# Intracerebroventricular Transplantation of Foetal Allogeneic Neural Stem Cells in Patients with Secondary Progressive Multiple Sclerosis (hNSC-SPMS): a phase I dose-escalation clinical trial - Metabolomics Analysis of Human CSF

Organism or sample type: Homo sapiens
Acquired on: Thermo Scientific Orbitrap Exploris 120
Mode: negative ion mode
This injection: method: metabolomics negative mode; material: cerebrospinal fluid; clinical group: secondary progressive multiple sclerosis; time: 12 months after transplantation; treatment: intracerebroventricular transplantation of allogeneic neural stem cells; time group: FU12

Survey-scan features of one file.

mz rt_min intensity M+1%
351.2212 3.75 7.8e4 -
373.0452 3.75 8.0e5 -
645.1303 3.75 6.4e5 52
417.3405 3.75 6.1e5 29
445.0847 3.75 5.9e5 -
473.3851 3.75 5.2e5 33
329.2883 3.75 3.4e5 -
520.3940 3.75 3.2e5 -
535.0985 3.75 2.1e5 -
136.8631 3.75 1.9e5 -
241.2173 3.75 1.8e5 -
607.2025 3.75 1.8e5 -
803.1612 3.75 1.8e5 63
225.0076 3.75 1.6e5 -
779.1158 3.75 1.6e5 -
721.0930 3.75 1.5e5 45
780.1167 3.75 1.3e5 77
215.0924 3.75 1.2e5 -
447.0814 3.75 1.2e5 -
161.1004 3.75 1.2e5 -
551.3622 3.75 1.1e5 -
222.1212 3.75 1.1e5 -
372.2939 3.75 1.1e5 -
421.1488 3.75 7.7e4 -
569.3289 3.75 7.3e4 -
411.1697 3.75 7.2e4 -
357.0137 3.75 6.7e4 -
128.0353 3.76 1.3e6 -
103.0401 3.76 1.1e6 -
87.0088 3.76 4.8e5 -
343.1709 3.76 2.2e5 -
149.0608 3.76 2.0e5 -
371.0658 3.76 1.7e5 -
902.5221 3.76 1.7e5 59
453.2711 3.76 1.6e5 -
121.0295 3.76 1.6e5 -
163.0401 3.76 1.5e5 -
953.1229 3.76 1.1e5 -
311.0993 3.76 9.9e4 -
653.0888 3.76 9.2e4 -
